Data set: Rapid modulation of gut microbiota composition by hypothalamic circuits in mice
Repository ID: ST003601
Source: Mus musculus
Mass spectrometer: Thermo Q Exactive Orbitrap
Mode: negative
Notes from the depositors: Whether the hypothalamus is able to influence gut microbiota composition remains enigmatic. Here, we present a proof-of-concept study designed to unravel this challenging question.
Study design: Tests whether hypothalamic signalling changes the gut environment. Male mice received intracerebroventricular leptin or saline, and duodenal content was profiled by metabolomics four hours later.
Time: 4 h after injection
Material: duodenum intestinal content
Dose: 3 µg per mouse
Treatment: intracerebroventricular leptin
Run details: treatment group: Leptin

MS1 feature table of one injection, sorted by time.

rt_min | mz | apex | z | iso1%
26.46 | 131.047 | 3.0e4 | - | -
26.51 | 182.981 | 1.4e5 | - | -
26.51 | 228.982 | 1.2e5 | - | -
26.51 | 183.849 | 4.2e4 | - | -
26.51 | 159.079 | 3.7e4 | - | -
26.51 | 144.979 | 3.4e4 | - | -
26.51 | 264.934 | 3.3e4 | - | -
26.57 | 159.966 | 4.7e4 | - | -
26.57 | 115.016 | 4.6e4 | - | -
26.57 | 327.233 | 4.0e4 | - | -
26.57 | 225.000 | 3.8e4 | - | -
26.57 | 159.067 | 3.2e4 | - | -
26.62 | 187.853 | 9.4e4 | - | -
26.62 | 91.991 | 6.1e4 | - | -
26.62 | 313.931 | 6.0e4 | - | -
26.62 | 154.929 | 3.4e4 | - | -
26.62 | 147.031 | 3.2e4 | - | -
26.62 | 319.827 | 2.6e4 | - | -
26.67 | 90.982 | 2.1e5 | - | -
26.67 | 188.896 | 1.4e5 | - | -
26.67 | 104.036 | 5.1e4 | - | -
26.67 | 152.997 | 4.9e4 | - | -
26.67 | 184.903 | 4.4e4 | - | -
26.67 | 149.999 | 4.4e4 | - | -
26.67 | 194.083 | 3.6e4 | - | -
26.67 | 130.088 | 2.7e4 | - | -
26.73 | 157.977 | 2.0e5 | - | -
26.73 | 182.998 | 1.9e5 | - | -
26.73 | 91.017 | 9.5e4 | - | -
26.78 | 130.993 | 4.8e4 | - | -
26.78 | 196.921 | 4.0e4 | - | -
26.78 | 127.940 | 3.4e4 | - | -
26.83 | 236.953 | 7.5e4 | - | -
26.83 | 286.912 | 5.2e4 | - | -
26.83 | 286.951 | 4.1e4 | - | -
26.83 | 155.875 | 3.3e4 | - | -
26.89 | 161.877 | 6.4e5 | - | -
26.89 | 157.013 | 2.1e5 | - | -
26.89 | 124.892 | 9.7e4 | - | -
26.89 | 187.871 | 9.5e4 | - | -
26.89 | 91.022 | 7.2e4 | - | -
26.89 | 217.878 | 7.1e4 | - | -
26.89 | 187.935 | 6.2e4 | - | -
26.89 | 238.932 | 6.0e4 | - | -
26.89 | 117.930 | 4.2e4 | - | -
26.89 | 219.015 | 3.6e4 | - | -
26.89 | 124.016 | 3.3e4 | - | -
26.89 | 299.919 | 3.1e4 | - | -
26.89 | 282.841 | 2.9e4 | - | -
26.94 | 235.954 | 5.7e5 | - | -
26.94 | 168.888 | 2.7e5 | - | -
26.94 | 213.884 | 2.0e5 | - | -
26.94 | 224.909 | 1.4e5 | - | -
26.94 | 163.874 | 1.3e5 | - | -
26.94 | 183.005 | 5.3e4 | - | -
26.99 | 215.881 | 1.9e5 | - | -
26.99 | 199.888 | 8.9e4 | - | -
26.99 | 209.935 | 4.3e4 | - | -
26.99 | 272.912 | 3.9e4 | - | -
26.99 | 156.006 | 3.8e4 | - | -
26.99 | 154.997 | 3.3e4 | - | -
27.05 | 195.906 | 6.2e4 | - | -
27.05 | 187.098 | 4.6e4 | - | -
27.10 | 116.930 | 2.3e5 | - | -
27.10 | 146.984 | 8.7e4 | - | -
27.10 | 146.973 | 8.6e4 | - | -
27.10 | 147.031 | 3.5e4 | - | -
27.10 | 220.927 | 3.2e4 | - | -
27.16 | 291.899 | 6.8e4 | - | -
27.16 | 181.948 | 6.4e4 | - | -
27.16 | 165.031 | 4.4e4 | - | -
27.16 | 376.876 | 2.8e4 | - | -
27.21 | 212.885 | 4.7e5 | - | -
27.21 | 148.971 | 1.7e5 | - | -
27.21 | 264.880 | 8.8e4 | - | -
27.21 | 363.835 | 6.5e4 | - | -
27.21 | 322.839 | 5.2e4 | - | -
27.21 | 139.874 | 5.0e4 | - | -
27.21 | 262.853 | 4.4e4 | - | -
27.21 | 188.859 | 4.1e4 | - | -
27.21 | 312.929 | 3.8e4 | - | -
27.21 | 155.047 | 3.7e4 | - | -
27.21 | 666.163 | 3.4e4 | - | -
27.21 | 325.862 | 2.6e4 | - | -
27.26 | 183.005 | 5.4e4 | - | -
27.31 | 182.999 | 2.0e5 | - | -
27.31 | 191.863 | 5.6e4 | - | -
27.31 | 110.001 | 3.9e4 | - | -
27.31 | 118.017 | 3.5e4 | - | -
27.31 | 196.921 | 2.8e4 | - | -
27.31 | 295.820 | 2.4e4 | - | -
27.37 | 267.848 | 6.8e4 | - | -
27.37 | 780.437 | 4.0e4 | - | -
27.37 | 186.893 | 3.8e4 | - | -
27.37 | 129.032 | 3.3e4 | - | -
27.42 | 208.935 | 2.9e5 | - | -
27.42 | 228.982 | 1.3e5 | - | -
27.42 | 158.992 | 6.7e4 | - | -
27.42 | 390.854 | 6.1e4 | - | -
27.47 | 80.975 | 7.4e5 | - | -
27.47 | 91.027 | 3.4e5 | - | -
27.47 | 172.959 | 1.4e5 | - | -
27.47 | 69.009 | 6.6e4 | - | -
27.47 | 187.109 | 4.8e4 | - | -
27.47 | 192.856 | 4.5e4 | - | -
27.47 | 339.200 | 3.1e4 | - | -
27.47 | 194.906 | 2.8e4 | - | -
27.53 | 68.996 | 7.3e5 | - | -
27.53 | 188.862 | 3.9e5 | - | -
27.53 | 182.998 | 2.1e5 | - | -
27.53 | 210.932 | 1.3e5 | - | -
27.53 | 63.993 | 1.0e5 | - | -
27.53 | 170.885 | 1.0e5 | - | -
27.53 | 132.031 | 6.3e4 | - | -
27.53 | 417.873 | 6.2e4 | - | -
27.53 | 61.990 | 5.8e4 | - | -
27.53 | 157.972 | 4.9e4 | - | -
27.53 | 432.838 | 3.6e4 | - | -
27.53 | 453.304 | 2.8e4 | - | -
27.58 | 143.866 | 3.0e5 | - | -
27.58 | 332.895 | 1.2e5 | - | -
27.58 | 187.871 | 1.0e5 | - | -
27.58 | 305.876 | 9.9e4 | - | -
27.58 | 146.973 | 9.0e4 | - | -
27.58 | 145.951 | 8.7e4 | - | -
27.58 | 201.125 | 3.3e4 | - | -
27.63 | 187.853 | 8.8e4 | - | -
27.63 | 102.021 | 4.8e4 | - | -
27.63 | 138.908 | 3.3e4 | - | -
27.63 | 365.832 | 2.8e4 | - | -
27.69 | 91.027 | 3.0e5 | - | -
27.69 | 91.018 | 8.8e4 | - | -
27.69 | 191.930 | 4.7e4 | - | -
27.74 | 144.068 | 2.9e4 | - | -
27.79 | 349.858 | 4.4e4 | - | -
27.79 | 155.875 | 4.0e4 | - | -
27.79 | 136.053 | 4.0e4 | - | -
27.90 | 161.844 | 2.6e5 | - | -
27.90 | 401.899 | 1.2e5 | - | -
27.90 | 92.035 | 5.5e4 | - | -
27.90 | 316.910 | 5.2e4 | - | -
27.90 | 325.862 | 2.9e4 | - | -
27.90 | 184.903 | 2.7e4 | - | -
27.95 | 190.859 | 2.4e5 | - | -
27.95 | 159.973 | 1.1e5 | - | -
27.95 | 219.846 | 1.1e5 | - | -
27.95 | 265.851 | 8.3e4 | - | -
27.95 | 320.842 | 6.7e4 | - | -
27.95 | 163.930 | 4.5e4 | - | -
27.95 | 293.822 | 3.2e4 | - | -
27.95 | 155.047 | 2.9e4 | - | -
28.01 | 182.997 | 2.4e5 | - | -
28.01 | 228.983 | 1.4e5 | - | -
28.01 | 221.843 | 7.5e4 | - | -
28.01 | 91.019 | 7.3e4 | - | -
28.01 | 182.922 | 5.4e4 | - | -
28.01 | 220.927 | 4.9e4 | - | -
28.01 | 224.827 | 3.4e4 | - | -
28.06 | 158.848 | 4.2e5 | - | -
28.06 | 197.890 | 2.3e5 | - | -
28.06 | 90.994 | 1.3e5 | - | -
28.06 | 126.882 | 1.0e5 | - | -
28.06 | 232.932 | 7.6e4 | - | -
28.06 | 248.887 | 6.9e4 | - | -
28.06 | 174.866 | 4.0e4 | - | -
28.06 | 188.950 | 3.9e4 | - | -
28.06 | 247.989 | 3.9e4 | - | -
28.06 | 238.858 | 3.7e4 | - | -
28.06 | 666.163 | 3.5e4 | - | -
28.06 | 255.922 | 3.3e4 | - | -
28.11 | 231.944 | 6.8e5 | - | -
28.11 | 316.921 | 2.8e5 | - | -
28.11 | 218.877 | 2.7e5 | - | -
28.11 | 180.901 | 2.7e5 | - | -
28.11 | 289.902 | 2.2e5 | - | -
28.11 | 170.872 | 2.1e5 | - | -
28.11 | 182.898 | 1.0e5 | - | -
28.11 | 374.880 | 9.5e4 | - | -
28.11 | 237.861 | 8.9e4 | - | -
28.11 | 112.991 | 7.0e4 | - | -
28.11 | 423.275 | 4.9e4 | - | -
28.11 | 183.055 | 4.8e4 | - | -
28.11 | 327.233 | 4.6e4 | - | -
28.11 | 307.873 | 4.4e4 | - | -
28.11 | 117.930 | 3.9e4 | - | -
28.11 | 246.927 | 3.9e4 | - | -
28.11 | 147.971 | 3.7e4 | - | -
28.16 | 80.975 | 7.4e5 | - | -
28.16 | 141.869 | 4.9e5 | - | -
28.16 | 163.841 | 2.0e5 | - | -
28.16 | 104.955 | 1.4e5 | - | -
28.16 | 315.833 | 1.3e5 | - | -
28.16 | 262.883 | 1.3e5 | - | -
28.16 | 146.047 | 1.1e5 | - | -
28.16 | 157.884 | 8.0e4 | - | -
28.16 | 187.942 | 6.8e4 | - | -
28.16 | 142.983 | 6.6e4 | - | -
28.16 | 222.830 | 5.8e4 | - | -
28.16 | 209.935 | 4.2e4 | - | -
28.16 | 138.861 | 3.8e4 | - | -
